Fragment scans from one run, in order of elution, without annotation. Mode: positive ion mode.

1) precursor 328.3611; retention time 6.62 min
mass=91.0557;height=26
mass=91.0740;height=14
mass=188.9258;height=13
mass=213.9163;height=14
mass=240.2699;height=100
mass=244.9207;height=16
mass=267.8910;height=14
mass=269.9176;height=16
mass=322.3688;height=16
mass=328.3611;height=29

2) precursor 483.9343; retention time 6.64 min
mass=142.0874;height=80
mass=144.0767;height=95
mass=196.9365;height=77
mass=294.9152;height=100
mass=311.1621;height=78
mass=321.2835;height=78
mass=341.3070;height=100
mass=391.8475;height=89
mass=414.7097;height=83
mass=482.2607;height=86

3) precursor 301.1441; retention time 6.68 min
mass=136.9297;height=100
mass=191.9441;height=44
mass=200.9331;height=43
mass=210.9676;height=54
mass=211.9097;height=51
mass=216.9269;height=46
mass=221.9277;height=44
mass=222.9308;height=42
mass=270.9191;height=44
mass=290.8961;height=44

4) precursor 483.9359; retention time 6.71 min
mass=147.0791;height=34
mass=153.0839;height=45
mass=166.0893;height=36
mass=288.9442;height=35
mass=341.3049;height=100
mass=342.3066;height=66
mass=459.2200;height=37
mass=463.1452;height=39
mass=481.9417;height=43
mass=483.9316;height=44

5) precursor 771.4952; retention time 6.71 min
mass=135.0157;height=39
mass=144.0847;height=42
mass=158.9638;height=33
mass=175.0954;height=44
mass=177.1158;height=44
mass=440.2640;height=42
mass=469.3419;height=37
mass=626.7581;height=47
mass=641.6885;height=39
mass=771.4956;height=100

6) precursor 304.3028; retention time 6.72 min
mass=144.8861;height=10
mass=212.2421;height=17
mass=242.9125;height=10
mass=249.9004;height=9
mass=255.9487;height=9
mass=260.9168;height=14
mass=269.9274;height=9
mass=275.1553;height=9
mass=277.2682;height=9
mass=304.3040;height=100

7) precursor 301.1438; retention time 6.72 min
mass=118.9202;height=81
mass=156.9418;height=74
mass=212.9259;height=91
mass=218.9198;height=73
mass=231.1502;height=80
mass=239.1303;height=78
mass=244.9231;height=85
mass=248.9417;height=85
mass=267.9171;height=74
mass=291.8982;height=100

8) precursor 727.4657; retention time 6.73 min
mass=145.0778;height=53
mass=226.9545;height=38
mass=255.2297;height=35
mass=340.8868;height=44
mass=534.7739;height=40
mass=551.2928;height=45
mass=596.2478;height=46
mass=607.2566;height=38
mass=616.7834;height=43
mass=727.4587;height=100

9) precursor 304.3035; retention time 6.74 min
mass=107.0873;height=10
mass=136.9349;height=13
mass=145.9276;height=12
mass=212.2387;height=32
mass=226.9155;height=9
mass=242.9214;height=10
mass=277.0098;height=10
mass=280.9421;height=9
mass=282.8936;height=9
mass=304.3038;height=100

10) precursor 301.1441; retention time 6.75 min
mass=136.9318;height=100
mass=192.9633;height=62
mass=194.9116;height=26
mass=198.0104;height=25
mass=208.9247;height=30
mass=228.9808;height=33
mass=230.9324;height=28
mass=241.9267;height=28
mass=270.9191;height=26
mass=286.8741;height=31

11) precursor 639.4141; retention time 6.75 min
mass=102.0708;height=15
mass=133.0842;height=11
mass=184.0664;height=13
mass=350.9024;height=14
mass=490.3139;height=12
mass=502.0035;height=12
mass=507.2566;height=11
mass=520.7245;height=13
mass=531.2039;height=11
mass=639.4146;height=100

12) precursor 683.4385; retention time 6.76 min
mass=341.3058;height=33
mass=413.2722;height=36
mass=468.8419;height=28
mass=496.8444;height=26
mass=520.2886;height=27
mass=520.7836;height=24
mass=546.8021;height=25
mass=564.2794;height=23
mass=567.7595;height=23
mass=683.4351;height=100

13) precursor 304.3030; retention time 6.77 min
mass=91.0524;height=14
mass=136.1117;height=11
mass=136.9315;height=26
mass=138.9299;height=10
mass=154.9418;height=14
mass=172.9546;height=10
mass=210.9663;height=11
mass=220.9445;height=10
mass=252.9171;height=10
mass=304.3030;height=100

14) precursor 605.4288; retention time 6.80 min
mass=141.0928;height=8
mass=144.0752;height=10
mass=171.0347;height=6
mass=385.2531;height=7
mass=420.8358;height=8
mass=422.8714;height=8
mass=433.2848;height=9
mass=458.8081;height=9
mass=513.2717;height=10
mass=605.4291;height=100

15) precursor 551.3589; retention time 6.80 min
mass=109.1006;height=10
mass=133.0893;height=17
mass=149.0916;height=11
mass=189.9942;height=12
mass=397.3704;height=13
mass=443.2464;height=11
mass=443.8290;height=12
mass=468.1914;height=11
mass=490.2126;height=11
mass=551.3575;height=100

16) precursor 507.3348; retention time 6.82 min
mass=177.1112;height=13
mass=206.7728;height=17
mass=233.0725;height=13
mass=277.0982;height=12
mass=287.1641;height=15
mass=303.1043;height=14
mass=355.8407;height=14
mass=388.8866;height=13
mass=411.9180;height=14
mass=507.3362;height=100

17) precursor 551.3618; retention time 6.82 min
mass=137.0607;height=23
mass=171.9625;height=21
mass=251.0847;height=26
mass=451.5010;height=25
mass=459.8617;height=21
mass=470.8305;height=25
mass=471.2089;height=21
mass=485.7879;height=22
mass=498.5137;height=22
mass=551.3555;height=100

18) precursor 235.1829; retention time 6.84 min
mass=108.9447;height=57
mass=134.9440;height=53
mass=134.9625;height=64
mass=140.9604;height=100
mass=152.9583;height=52
mass=164.9244;height=55
mass=168.9252;height=55
mass=191.9457;height=72
mass=192.9352;height=61
mass=200.9439;height=60

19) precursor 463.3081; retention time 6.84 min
mass=131.1335;height=14
mass=284.1436;height=14
mass=288.8968;height=16
mass=308.9299;height=13
mass=321.8581;height=15
mass=331.6864;height=14
mass=332.7347;height=15
mass=385.8510;height=14
mass=460.3270;height=14
mass=463.3071;height=100

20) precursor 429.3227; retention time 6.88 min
mass=174.0725;height=11
mass=205.0878;height=13
mass=252.0759;height=12
mass=294.9075;height=30
mass=297.0483;height=12
mass=297.3022;height=12
mass=298.2844;height=13
mass=303.8821;height=13
mass=312.9181;height=16
mass=429.3235;height=100

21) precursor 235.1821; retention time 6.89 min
mass=116.9663;height=100
mass=134.9394;height=99
mass=144.9676;height=91
mass=146.9874;height=85
mass=169.0028;height=81
mass=173.9360;height=88
mass=173.9596;height=85
mass=200.9294;height=91
mass=200.9534;height=86
mass=213.9396;height=97

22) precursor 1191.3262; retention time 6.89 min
mass=270.2545;height=14
mass=270.3196;height=100
mass=271.3204;height=17
mass=311.3377;height=8
mass=921.5186;height=10
mass=922.0219;height=17
mass=1021.0660;height=7
mass=1090.6064;height=9
mass=1105.8878;height=9
mass=1119.5367;height=12

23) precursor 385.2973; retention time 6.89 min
mass=217.1126;height=14
mass=222.9220;height=16
mass=251.1352;height=17
mass=304.1632;height=15
mass=311.9033;height=16
mass=318.9476;height=14
mass=332.2158;height=17
mass=336.8861;height=14
mass=340.9015;height=17
mass=385.2963;height=100

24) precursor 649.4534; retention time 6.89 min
mass=120.9821;height=50
mass=146.0912;height=60
mass=187.1030;height=53
mass=237.1494;height=51
mass=295.1545;height=45
mass=410.8322;height=49
mass=545.8299;height=47
mass=562.7723;height=48
mass=567.7690;height=49
mass=649.4501;height=100

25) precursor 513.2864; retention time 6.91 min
mass=113.0606;height=55
mass=135.0781;height=50
mass=167.0705;height=54
mass=197.7724;height=60
mass=416.8443;height=52
mass=435.8446;height=51
mass=448.1117;height=52
mass=475.2629;height=56
mass=511.2717;height=77
mass=513.2867;height=100

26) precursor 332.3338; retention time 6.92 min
mass=91.0545;height=75
mass=163.1503;height=47
mass=232.9308;height=52
mass=240.2700;height=86
mass=241.2709;height=100
mass=241.2957;height=45
mass=249.9193;height=49
mass=251.9148;height=46
mass=270.9181;height=42
mass=312.9083;height=49

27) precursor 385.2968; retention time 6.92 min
mass=136.9326;height=58
mass=244.8857;height=70
mass=253.8739;height=64
mass=264.1354;height=66
mass=267.1648;height=100
mass=296.8631;height=67
mass=303.1845;height=64
mass=320.8876;height=69
mass=324.3300;height=61
mass=385.2927;height=93

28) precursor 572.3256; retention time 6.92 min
mass=107.9706;height=82
mass=155.1122;height=100
mass=166.0893;height=92
mass=232.1286;height=92
mass=254.1408;height=85
mass=273.1972;height=80
mass=459.8019;height=80
mass=515.1490;height=76
mass=546.3647;height=76
mass=570.3041;height=97

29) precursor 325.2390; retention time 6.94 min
mass=161.1028;height=90
mass=186.2231;height=100
mass=230.1920;height=82
mass=252.9131;height=69
mass=258.9376;height=77
mass=267.9105;height=61
mass=280.9188;height=87
mass=300.9093;height=68
mass=303.1852;height=71
mass=308.9159;height=75

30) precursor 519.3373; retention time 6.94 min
mass=131.0720;height=28
mass=175.0849;height=36
mass=177.1105;height=49
mass=271.1353;height=28
mass=323.2807;height=27
mass=442.4800;height=39
mass=474.8397;height=26
mass=498.4981;height=50
mass=517.3766;height=100
mass=519.3362;height=28

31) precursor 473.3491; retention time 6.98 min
mass=140.9628;height=9
mass=293.9014;height=8
mass=300.8851;height=10
mass=305.1740;height=11
mass=340.8795;height=9
mass=352.9185;height=9
mass=369.1399;height=8
mass=415.1800;height=9
mass=435.8695;height=10
mass=473.3480;height=100

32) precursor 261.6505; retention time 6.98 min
mass=155.9237;height=35
mass=180.9584;height=36
mass=205.1348;height=48
mass=212.9307;height=33
mass=213.0440;height=39
mass=218.9419;height=64
mass=236.9507;height=100
mass=237.9427;height=35
mass=238.9443;height=43
mass=240.9434;height=38

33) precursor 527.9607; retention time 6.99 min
mass=102.0668;height=74
mass=133.0893;height=75
mass=194.1313;height=76
mass=279.8258;height=75
mass=403.8552;height=75
mass=458.5183;height=86
mass=476.0486;height=74
mass=477.7044;height=100
mass=510.8173;height=76
mass=516.3332;height=86

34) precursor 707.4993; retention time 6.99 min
mass=184.0728;height=32
mass=221.1250;height=40
mass=282.0875;height=29
mass=313.1277;height=37
mass=461.2498;height=34
mass=553.7441;height=32
mass=584.1270;height=31
mass=586.7610;height=34
mass=594.7859;height=30
mass=707.5092;height=100

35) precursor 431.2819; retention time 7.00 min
mass=102.0708;height=15
mass=311.2964;height=100
mass=330.9271;height=20
mass=338.8908;height=15
mass=343.8659;height=17
mass=365.8817;height=15
mass=370.8881;height=21
mass=398.8674;height=19
mass=429.3222;height=100
mass=431.2819;height=79

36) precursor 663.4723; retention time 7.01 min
mass=133.0802;height=40
mass=157.1039;height=27
mass=221.1279;height=31
mass=371.2459;height=26
mass=480.8064;height=41
mass=491.1163;height=28
mass=548.9122;height=28
mass=553.7394;height=27
mass=562.7369;height=28
mass=663.4678;height=100

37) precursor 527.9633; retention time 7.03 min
mass=133.0838;height=85
mass=171.0659;height=84
mass=188.1061;height=96
mass=223.2044;height=77
mass=242.0537;height=85
mass=384.8391;height=100
mass=394.8552;height=84
mass=419.4774;height=99
mass=439.8006;height=76
mass=498.5626;height=85

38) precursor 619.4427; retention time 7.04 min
mass=104.1056;height=16
mass=131.1655;height=15
mass=222.1442;height=15
mass=398.8952;height=18
mass=521.1243;height=15
mass=582.7233;height=14
mass=605.2426;height=15
mass=617.0059;height=18
mass=617.1838;height=14
mass=619.4443;height=100

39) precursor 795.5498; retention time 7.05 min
mass=177.1158;height=22
mass=221.1368;height=19
mass=506.8353;height=27
mass=596.2478;height=23
mass=605.9821;height=27
mass=630.6903;height=22
mass=634.2539;height=19
mass=691.0507;height=22
mass=706.7026;height=30
mass=795.5461;height=100

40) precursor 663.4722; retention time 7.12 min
mass=143.0070;height=4
mass=313.1735;height=4
mass=460.8289;height=5
mass=548.7584;height=4
mass=556.2149;height=4
mass=616.3633;height=5
mass=626.3445;height=4
mass=656.8099;height=4
mass=660.7125;height=4
mass=663.4723;height=100

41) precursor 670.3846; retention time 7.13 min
mass=117.0912;height=38
mass=123.9399;height=35
mass=521.1515;height=31
mass=539.7651;height=43
mass=581.7725;height=32
mass=601.2979;height=40
mass=602.8557;height=34
mass=614.7734;height=38
mass=668.4081;height=36
mass=670.3828;height=100

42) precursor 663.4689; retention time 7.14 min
mass=146.9922;height=14
mass=158.9676;height=13
mass=287.1472;height=14
mass=333.2141;height=20
mass=540.7921;height=17
mass=581.2494;height=15
mass=616.7735;height=14
mass=617.8020;height=18
mass=660.4822;height=18
mass=663.4694;height=100

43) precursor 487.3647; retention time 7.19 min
mass=131.0606;height=6
mass=133.0893;height=8
mass=136.9326;height=6
mass=220.9368;height=7
mass=251.0784;height=6
mass=294.9075;height=11
mass=310.9094;height=6
mass=399.3604;height=6
mass=422.7364;height=6
mass=487.3673;height=100

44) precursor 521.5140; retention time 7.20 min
mass=166.0893;height=71
mass=184.0799;height=94
mass=277.1058;height=70
mass=352.1300;height=70
mass=365.0584;height=71
mass=374.9864;height=100
mass=382.8622;height=83
mass=480.5010;height=90
mass=498.5004;height=89
mass=501.9233;height=89

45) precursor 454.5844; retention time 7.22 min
mass=124.0817;height=76
mass=322.2152;height=57
mass=348.3013;height=66
mass=357.6638;height=73
mass=374.8855;height=58
mass=378.8192;height=59
mass=388.9101;height=100
mass=396.8548;height=58
mass=403.9032;height=67
mass=413.2739;height=63

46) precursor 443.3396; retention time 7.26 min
mass=196.0878;height=3
mass=256.2609;height=4
mass=272.0701;height=3
mass=290.8553;height=4
mass=323.8821;height=4
mass=345.2180;height=4
mass=378.1532;height=4
mass=388.3530;height=3
mass=397.1165;height=3
mass=443.3381;height=100

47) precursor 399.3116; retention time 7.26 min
mass=132.9379;height=13
mass=231.9255;height=13
mass=247.1457;height=17
mass=268.9964;height=13
mass=276.9005;height=14
mass=290.9402;height=16
mass=309.2098;height=15
mass=309.9171;height=16
mass=341.8686;height=15
mass=399.3118;height=100

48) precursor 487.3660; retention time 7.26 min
mass=134.1061;height=14
mass=218.0931;height=16
mass=233.0756;height=15
mass=273.1084;height=15
mass=294.9020;height=20
mass=302.8699;height=15
mass=389.8330;height=14
mass=410.9169;height=15
mass=412.9648;height=15
mass=487.3655;height=100

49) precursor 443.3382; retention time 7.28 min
mass=119.0895;height=13
mass=296.8734;height=14
mass=319.2036;height=15
mass=338.8725;height=16
mass=344.8446;height=21
mass=360.8210;height=13
mass=360.8740;height=13
mass=376.8656;height=15
mass=385.8509;height=15
mass=443.3375;height=100

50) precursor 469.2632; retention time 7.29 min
mass=102.0648;height=87
mass=177.1105;height=70
mass=209.0800;height=85
mass=352.8698;height=99
mass=380.8555;height=78
mass=406.8604;height=74
mass=467.2445;height=83
mass=467.2961;height=70
mass=467.5112;height=100
mass=469.2578;height=78

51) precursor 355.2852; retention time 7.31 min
mass=135.0851;height=40
mass=149.1305;height=35
mass=200.9280;height=33
mass=231.9497;height=40
mass=245.8709;height=35
mass=266.8561;height=39
mass=297.9133;height=37
mass=328.8761;height=38
mass=339.3929;height=40
mass=355.2811;height=100

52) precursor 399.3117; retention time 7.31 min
mass=266.9049;height=18
mass=267.9138;height=13
mass=282.1310;height=16
mass=291.0284;height=13
mass=291.9016;height=14
mass=294.8776;height=13
mass=299.1981;height=25
mass=330.0682;height=14
mass=343.7810;height=13
mass=399.3108;height=100

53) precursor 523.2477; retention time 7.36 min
mass=133.0916;height=43
mass=136.0467;height=50
mass=155.1072;height=49
mass=177.1211;height=50
mass=322.2331;height=46
mass=343.3199;height=45
mass=352.8773;height=50
mass=386.3437;height=44
mass=521.2996;height=45
mass=523.2437;height=100

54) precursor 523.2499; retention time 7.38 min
mass=210.1086;height=82
mass=269.2119;height=90
mass=270.3155;height=100
mass=346.2245;height=78
mass=353.2027;height=83
mass=372.2820;height=78
mass=444.7939;height=92
mass=445.1339;height=87
mass=492.3343;height=94
mass=506.3784;height=83

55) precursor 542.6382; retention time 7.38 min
mass=419.8198;height=65
mass=442.4884;height=57
mass=451.8140;height=57
mass=480.4828;height=59
mass=489.9929;height=63
mass=498.5038;height=88
mass=498.9849;height=57
mass=499.2739;height=58
mass=507.4979;height=100
mass=540.8013;height=58

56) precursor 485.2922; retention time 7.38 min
mass=150.0994;height=85
mass=170.9514;height=97
mass=219.1024;height=86
mass=282.9706;height=83
mass=308.6711;height=100
mass=344.8594;height=83
mass=386.8367;height=86
mass=386.9267;height=88
mass=406.8524;height=79
mass=412.0998;height=96

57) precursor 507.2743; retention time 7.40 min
mass=144.0775;height=19
mass=288.9408;height=21
mass=298.0060;height=19
mass=305.9081;height=20
mass=313.9170;height=18
mass=354.8953;height=21
mass=375.8926;height=22
mass=403.1676;height=20
mass=419.2043;height=18
mass=507.2769;height=100

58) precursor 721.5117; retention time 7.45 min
mass=184.0754;height=45
mass=224.0943;height=10
mass=226.9485;height=14
mass=400.3036;height=11
mass=493.3284;height=11
mass=592.7879;height=11
mass=618.7769;height=12
mass=654.7612;height=12
mass=719.4625;height=10
mass=721.5143;height=100

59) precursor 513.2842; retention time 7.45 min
mass=133.0871;height=77
mass=351.8201;height=73
mass=395.4565;height=90
mass=396.8627;height=99
mass=444.8358;height=78
mass=446.8740;height=71
mass=463.2309;height=71
mass=469.2470;height=87
mass=470.2995;height=100
mass=475.2499;height=66

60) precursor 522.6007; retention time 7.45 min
mass=188.1088;height=20
mass=193.0431;height=19
mass=213.0876;height=21
mass=292.9022;height=17
mass=383.7896;height=21
mass=446.3104;height=27
mass=447.3284;height=19
mass=455.8162;height=20
mass=461.8098;height=17
mass=522.5944;height=100

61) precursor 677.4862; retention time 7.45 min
mass=177.1131;height=9
mass=184.0774;height=21
mass=185.0831;height=10
mass=186.0760;height=9
mass=349.2082;height=11
mass=495.3107;height=9
mass=496.9952;height=9
mass=556.7313;height=9
mass=647.4333;height=11
mass=677.4853;height=100

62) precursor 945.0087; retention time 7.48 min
mass=104.1097;height=95
mass=107.9665;height=87
mass=507.2745;height=100
mass=695.7987;height=83
mass=743.2343;height=95
mass=763.7967;height=75
mass=797.1486;height=87
mass=815.2024;height=72
mass=831.6838;height=66
mass=839.7903;height=73

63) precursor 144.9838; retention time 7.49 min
mass=104.0102;height=70
mass=106.0040;height=100
mass=106.9638;height=35
mass=115.9633;height=29
mass=121.9696;height=21
mass=122.0219;height=22
mass=124.0152;height=25
mass=124.9767;height=39
mass=131.9620;height=31
mass=132.9654;height=26

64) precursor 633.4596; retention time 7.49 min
mass=178.1210;height=5
mass=226.9591;height=7
mass=264.2681;height=6
mass=265.9628;height=6
mass=431.8361;height=6
mass=442.0280;height=6
mass=450.8289;height=5
mass=520.2659;height=6
mass=527.7830;height=6
mass=633.4620;height=100

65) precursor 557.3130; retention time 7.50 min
mass=133.0825;height=75
mass=146.0936;height=83
mass=207.1134;height=85
mass=389.1931;height=71
mass=423.9894;height=75
mass=424.9817;height=77
mass=444.7981;height=89
mass=482.3132;height=83
mass=513.6099;height=100
mass=517.9353;height=76

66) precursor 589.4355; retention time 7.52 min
mass=158.9628;height=7
mass=233.0877;height=6
mass=281.0022;height=8
mass=292.9022;height=7
mass=356.8174;height=9
mass=405.2362;height=7
mass=427.8544;height=8
mass=508.4945;height=6
mass=547.2675;height=7
mass=589.4346;height=100

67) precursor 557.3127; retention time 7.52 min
mass=133.0893;height=85
mass=155.0998;height=83
mass=273.1873;height=82
mass=309.9078;height=100
mass=350.8950;height=91
mass=376.8943;height=78
mass=458.7868;height=85
mass=497.7897;height=85
mass=498.4960;height=94
mass=514.2866;height=98

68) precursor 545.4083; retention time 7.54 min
mass=339.9835;height=9
mass=344.3089;height=9
mass=397.2236;height=8
mass=409.4618;height=10
mass=420.8195;height=9
mass=436.8548;height=10
mass=442.5135;height=11
mass=462.8283;height=8
mass=542.6356;height=10
mass=545.4058;height=100

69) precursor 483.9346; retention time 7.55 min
mass=288.9205;height=47
mass=294.9002;height=43
mass=324.8893;height=46
mass=347.0063;height=41
mass=376.4561;height=43
mass=394.8591;height=41
mass=437.2200;height=100
mass=455.2598;height=50
mass=467.9718;height=50
mass=483.9336;height=51

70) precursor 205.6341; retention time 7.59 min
mass=98.9783;height=56
mass=111.1200;height=53
mass=131.0042;height=100
mass=132.0033;height=44
mass=140.0121;height=48
mass=149.0132;height=90
mass=153.9494;height=48
mass=175.9497;height=47
mass=192.9546;height=53
mass=202.9671;height=48

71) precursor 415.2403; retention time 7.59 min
mass=98.9820;height=33
mass=153.0297;height=29
mass=158.9527;height=31
mass=180.9584;height=30
mass=185.0858;height=36
mass=295.1979;height=57
mass=312.8777;height=38
mass=313.2064;height=74
mass=331.2182;height=100
mass=349.2342;height=32

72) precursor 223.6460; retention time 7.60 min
mass=101.9491;height=32
mass=111.1200;height=31
mass=122.9492;height=52
mass=131.0028;height=39
mass=134.9443;height=38
mass=140.9628;height=56
mass=149.0129;height=100
mass=166.9419;height=36
mass=175.9074;height=37
mass=182.9368;height=31

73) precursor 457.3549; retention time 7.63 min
mass=224.9190;height=5
mass=295.2074;height=6
mass=313.2076;height=15
mass=314.2155;height=5
mass=315.8417;height=5
mass=331.1284;height=5
mass=405.3203;height=5
mass=406.2625;height=6
mass=436.5096;height=6
mass=457.3553;height=100

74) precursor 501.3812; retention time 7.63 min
mass=207.0562;height=15
mass=302.8838;height=15
mass=334.9091;height=16
mass=386.8641;height=15
mass=417.0515;height=18
mass=428.8718;height=16
mass=440.2974;height=16
mass=442.1410;height=16
mass=498.9404;height=18
mass=501.3826;height=100

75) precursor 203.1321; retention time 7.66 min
mass=97.9925;height=18
mass=98.9752;height=30
mass=100.9907;height=26
mass=112.9877;height=32
mass=131.0011;height=100
mass=137.1306;height=15
mass=137.9755;height=17
mass=147.1225;height=21
mass=149.0144;height=30
mass=167.0191;height=16

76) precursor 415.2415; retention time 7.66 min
mass=112.9944;height=7
mass=125.0205;height=7
mass=177.0090;height=8
mass=295.1964;height=62
mass=296.2030;height=14
mass=313.2076;height=100
mass=314.2078;height=18
mass=331.2182;height=60
mass=332.2219;height=14
mass=413.3277;height=33

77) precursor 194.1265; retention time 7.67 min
mass=95.0519;height=46
mass=96.0869;height=47
mass=98.9761;height=35
mass=112.9936;height=30
mass=125.0791;height=38
mass=131.0035;height=100
mass=136.0630;height=48
mass=149.0153;height=60
mass=151.9435;height=32
mass=171.0165;height=32

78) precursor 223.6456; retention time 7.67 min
mass=98.9762;height=10
mass=100.9915;height=9
mass=103.0221;height=4
mass=109.1073;height=5
mass=112.9926;height=16
mass=131.0038;height=100
mass=146.9777;height=4
mass=149.0142;height=43
mass=158.9703;height=6
mass=167.0228;height=4

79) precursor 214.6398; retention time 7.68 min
mass=100.9919;height=35
mass=105.0006;height=44
mass=112.9895;height=39
mass=116.0040;height=34
mass=131.0032;height=100
mass=132.0056;height=34
mass=139.0506;height=31
mass=149.0158;height=50
mass=176.9357;height=32
mass=190.0492;height=34

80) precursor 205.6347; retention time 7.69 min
mass=112.9927;height=61
mass=125.9913;height=16
mass=131.0031;height=100
mass=131.0239;height=16
mass=132.0422;height=17
mass=133.0067;height=16
mass=142.9879;height=16
mass=149.0126;height=35
mass=150.0182;height=19
mass=167.0242;height=22

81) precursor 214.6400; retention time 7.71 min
mass=112.9966;height=32
mass=116.9663;height=32
mass=123.1192;height=34
mass=131.0020;height=100
mass=132.0056;height=35
mass=134.0024;height=38
mass=149.0212;height=29
mass=184.1042;height=31
mass=189.9338;height=38
mass=191.9469;height=63

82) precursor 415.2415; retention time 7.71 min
mass=295.1978;height=49
mass=306.8625;height=21
mass=313.2089;height=100
mass=314.2100;height=31
mass=331.2204;height=86
mass=332.2192;height=19
mass=359.2463;height=17
mass=367.1903;height=26
mass=368.2047;height=22
mass=413.3310;height=24

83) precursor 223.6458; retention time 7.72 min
mass=97.9945;height=34
mass=101.9507;height=25
mass=112.9759;height=27
mass=112.9933;height=26
mass=131.0034;height=100
mass=140.9598;height=42
mass=143.9987;height=25
mass=149.0126;height=62
mass=154.0679;height=28
mass=158.9703;height=26

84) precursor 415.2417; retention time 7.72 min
mass=124.9990;height=31
mass=137.0164;height=42
mass=252.2276;height=31
mass=295.1995;height=52
mass=296.2039;height=33
mass=313.2080;height=70
mass=331.2181;height=100
mass=332.2234;height=46
mass=367.1983;height=32
mass=413.3206;height=54

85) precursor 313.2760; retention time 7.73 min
mass=116.9878;height=56
mass=170.9384;height=51
mass=194.9057;height=50
mass=206.8901;height=53
mass=214.9264;height=100
mass=267.9073;height=59
mass=269.9274;height=53
mass=277.9181;height=72
mass=291.8982;height=74
mass=294.8960;height=50

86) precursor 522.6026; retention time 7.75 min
mass=102.0688;height=9
mass=262.9400;height=10
mass=336.8861;height=9
mass=348.3645;height=9
mass=375.2177;height=9
mass=383.2011;height=10
mass=436.9879;height=9
mass=459.8190;height=9
mass=498.5893;height=11
mass=522.6042;height=100

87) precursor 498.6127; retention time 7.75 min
mass=133.0870;height=54
mass=166.0867;height=55
mass=226.9578;height=100
mass=300.0813;height=51
mass=349.1896;height=51
mass=396.8480;height=54
mass=414.1790;height=62
mass=414.7219;height=50
mass=433.1895;height=49
mass=498.6079;height=58

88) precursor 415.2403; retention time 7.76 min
mass=137.0514;height=56
mass=145.0227;height=60
mass=252.1517;height=49
mass=253.1672;height=57
mass=261.1585;height=60
mass=288.8562;height=52
mass=314.2133;height=66
mass=327.8879;height=54
mass=331.2178;height=100
mass=413.3262;height=75

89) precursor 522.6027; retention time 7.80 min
mass=218.9345;height=9
mass=277.1290;height=10
mass=305.2470;height=10
mass=404.8517;height=10
mass=456.8195;height=10
mass=474.8161;height=11
mass=476.8218;height=10
mass=483.2621;height=10
mass=520.2841;height=9
mass=522.6039;height=100

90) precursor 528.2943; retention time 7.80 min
mass=155.0973;height=100
mass=158.9678;height=76
mass=166.0893;height=80
mass=173.0683;height=70
mass=230.9354;height=82
mass=400.8413;height=72
mass=448.8450;height=68
mass=514.2505;height=86
mass=522.1561;height=71
mass=528.2920;height=100

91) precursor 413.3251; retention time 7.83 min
mass=140.9604;height=38
mass=162.9419;height=38
mass=216.9396;height=51
mass=222.9191;height=40
mass=295.1945;height=42
mass=331.2250;height=83
mass=339.2316;height=65
mass=350.8831;height=75
mass=356.8813;height=43
mass=413.3246;height=100

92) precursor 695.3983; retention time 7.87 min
mass=107.9644;height=18
mass=144.0775;height=18
mass=153.0445;height=22
mass=437.2209;height=17
mass=491.1383;height=14
mass=582.7858;height=16
mass=612.7864;height=15
mass=639.7188;height=17
mass=692.4954;height=16
mass=695.3939;height=100

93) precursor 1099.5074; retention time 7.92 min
mass=113.0627;height=5
mass=568.8080;height=5
mass=569.2372;height=100
mass=569.4347;height=5
mass=570.2368;height=46
mass=571.2386;height=12
mass=742.0629;height=5
mass=771.6933;height=5
mass=791.3940;height=5
mass=919.9968;height=4

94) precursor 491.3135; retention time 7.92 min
mass=119.0873;height=32
mass=135.0041;height=29
mass=240.9248;height=34
mass=288.9269;height=28
mass=312.8812;height=39
mass=345.6544;height=29
mass=397.2037;height=31
mass=418.8481;height=28
mass=426.8341;height=33
mass=491.3115;height=100

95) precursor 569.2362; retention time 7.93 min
mass=138.9310;height=8
mass=180.1160;height=8
mass=226.9556;height=12
mass=341.2213;height=8
mass=346.1801;height=9
mass=354.9815;height=9
mass=406.8564;height=10
mass=527.2162;height=8
mass=528.8076;height=8
mass=569.2374;height=100

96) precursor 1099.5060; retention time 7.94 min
mass=181.0869;height=6
mass=305.0871;height=5
mass=325.2086;height=9
mass=449.7984;height=5
mass=557.7931;height=6
mass=569.2358;height=100
mass=570.2422;height=42
mass=571.2384;height=18
mass=571.2859;height=5
mass=988.6843;height=5

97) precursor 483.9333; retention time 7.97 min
mass=133.0885;height=90
mass=188.1006;height=74
mass=278.8977;height=78
mass=349.2007;height=88
mass=350.8912;height=100
mass=383.8793;height=82
mass=405.1040;height=84
mass=412.8030;height=83
mass=454.9329;height=87
mass=483.9391;height=86

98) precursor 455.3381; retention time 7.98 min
mass=211.0964;height=12
mass=218.9345;height=14
mass=249.9193;height=13
mass=252.0854;height=11
mass=309.2063;height=14
mass=321.2121;height=15
mass=321.2442;height=16
mass=323.8713;height=21
mass=366.8797;height=18
mass=455.3372;height=100

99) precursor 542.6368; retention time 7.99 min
mass=173.0709;height=46
mass=188.1033;height=46
mass=239.1119;height=44
mass=451.5085;height=44
mass=468.1870;height=44
mass=485.4871;height=46
mass=489.4929;height=100
mass=489.6927;height=46
mass=507.4925;height=77
mass=542.6356;height=52

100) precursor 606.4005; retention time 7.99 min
mass=158.9678;height=43
mass=166.0944;height=100
mass=177.1124;height=60
mass=221.1161;height=46
mass=413.2722;height=50
mass=454.8352;height=48
mass=537.8480;height=50
mass=544.3244;height=60
mass=544.8585;height=43
mass=606.3969;height=89

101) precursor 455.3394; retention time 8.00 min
mass=135.1198;height=12
mass=211.1108;height=16
mass=292.9045;height=10
mass=297.8720;height=11
mass=339.2280;height=10
mass=369.8936;height=10
mass=371.4147;height=11
mass=378.8850;height=10
mass=413.2682;height=11
mass=455.3397;height=100

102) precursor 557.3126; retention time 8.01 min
mass=166.1021;height=100
mass=235.7998;height=69
mass=254.1530;height=83
mass=288.9137;height=62
mass=298.1881;height=59
mass=308.9019;height=57
mass=440.8655;height=59
mass=467.8168;height=66
mass=514.2776;height=63
mass=554.2776;height=62

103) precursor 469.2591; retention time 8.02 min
mass=133.0916;height=51
mass=188.1061;height=100
mass=197.0733;height=44
mass=226.9515;height=43
mass=262.9304;height=44
mass=294.0750;height=47
mass=325.0938;height=48
mass=362.9336;height=44
mass=401.2598;height=44
mass=425.2525;height=48

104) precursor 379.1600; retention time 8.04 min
mass=91.0609;height=12
mass=120.0994;height=13
mass=135.0527;height=12
mass=147.1189;height=100
mass=148.1202;height=18
mass=149.1253;height=11
mass=162.1401;height=10
mass=294.8960;height=16
mass=339.0814;height=13
mass=365.1588;height=12

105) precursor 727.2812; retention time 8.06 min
mass=117.0912;height=11
mass=166.0919;height=12
mass=359.7180;height=11
mass=363.2852;height=14
mass=585.5317;height=11
mass=659.2946;height=100
mass=660.2995;height=50
mass=661.2983;height=22
mass=662.2859;height=13
mass=727.2744;height=21

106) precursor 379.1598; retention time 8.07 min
mass=121.1004;height=56
mass=147.1163;height=88
mass=161.1356;height=100
mass=193.0818;height=66
mass=234.0032;height=56
mass=253.9690;height=55
mass=294.9064;height=73
mass=296.8984;height=55
mass=334.1920;height=57
mass=357.9010;height=55

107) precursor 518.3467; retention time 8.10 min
mass=137.0630;height=45
mass=180.1053;height=43
mass=188.1033;height=42
mass=360.8891;height=42
mass=495.2354;height=48
mass=498.4871;height=44
mass=498.5981;height=42
mass=515.4069;height=58
mass=516.4236;height=56
mass=518.3429;height=100

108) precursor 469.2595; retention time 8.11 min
mass=147.1201;height=83
mass=262.9284;height=75
mass=325.1333;height=78
mass=326.9265;height=76
mass=332.9562;height=85
mass=355.8482;height=72
mass=384.8648;height=94
mass=403.2475;height=89
mass=428.3238;height=97
mass=469.2623;height=100

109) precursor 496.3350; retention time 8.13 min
mass=158.9662;height=64
mass=211.0906;height=42
mass=320.3638;height=43
mass=381.9360;height=39
mass=383.8481;height=44
mass=396.8429;height=44
mass=420.2930;height=60
mass=430.1091;height=42
mass=433.8691;height=40
mass=496.3326;height=100

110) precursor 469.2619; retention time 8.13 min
mass=236.1299;height=34
mass=259.1138;height=22
mass=305.8941;height=22
mass=330.9112;height=23
mass=358.1721;height=29
mass=370.8932;height=25
mass=380.3507;height=25
mass=411.2881;height=26
mass=418.7073;height=28
mass=469.2630;height=100

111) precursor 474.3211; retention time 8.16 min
mass=143.0331;height=39
mass=143.9963;height=36
mass=229.1696;height=38
mass=336.8495;height=42
mass=342.8960;height=41
mass=369.1323;height=41
mass=427.2001;height=36
mass=454.9159;height=39
mass=472.3821;height=58
mass=474.3172;height=100

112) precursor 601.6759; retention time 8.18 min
mass=219.1113;height=73
mass=262.9271;height=79
mass=305.2123;height=68
mass=391.2922;height=94
mass=497.3369;height=76
mass=513.1364;height=82
mass=520.7881;height=79
mass=522.2789;height=67
mass=581.8109;height=68
mass=601.6786;height=100

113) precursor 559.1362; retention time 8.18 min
mass=222.9131;height=22
mass=301.2169;height=43
mass=302.2208;height=20
mass=308.9040;height=17
mass=339.2206;height=20
mass=345.8728;height=17
mass=400.8293;height=19
mass=492.3696;height=17
mass=557.3232;height=25
mass=559.1336;height=100

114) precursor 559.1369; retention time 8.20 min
mass=175.0401;height=23
mass=177.1184;height=21
mass=220.9356;height=45
mass=233.0695;height=28
mass=279.8191;height=26
mass=301.2131;height=100
mass=308.9069;height=21
mass=315.1877;height=22
mass=513.1274;height=23
mass=559.1379;height=64

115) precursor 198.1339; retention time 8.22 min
mass=98.9919;height=45
mass=120.9537;height=60
mass=135.9446;height=51
mass=138.9539;height=50
mass=139.9580;height=65
mass=144.0728;height=52
mass=158.9691;height=56
mass=168.9666;height=43
mass=174.9770;height=100
mass=176.9776;height=55

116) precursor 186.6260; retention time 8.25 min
mass=97.9886;height=46
mass=99.9685;height=52
mass=101.9472;height=49
mass=125.9870;height=46
mass=127.0208;height=46
mass=128.9639;height=46
mass=133.0434;height=59
mass=138.9404;height=56
mass=149.1236;height=100
mass=174.9700;height=61

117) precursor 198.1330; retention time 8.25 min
mass=114.0914;height=30
mass=125.1013;height=43
mass=139.9509;height=31
mass=151.9582;height=39
mass=156.9612;height=100
mass=158.9703;height=32
mass=174.9755;height=52
mass=175.0691;height=32
mass=176.9833;height=43
mass=185.0479;height=31

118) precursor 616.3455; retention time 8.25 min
mass=255.1121;height=22
mass=257.1674;height=100
mass=336.2180;height=22
mass=338.9238;height=22
mass=353.2213;height=23
mass=356.3514;height=26
mass=362.8464;height=24
mass=582.3342;height=25
mass=614.2998;height=28
mass=614.4200;height=22

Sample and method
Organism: Homo sapiens
Instrument: maXis
Preparation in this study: Mucus samples analysed by UPLC-MS/MS on a maXis QTOF instrument.
This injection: material: sinus mucus
Dataset: CF sinusitis samples
MassIVE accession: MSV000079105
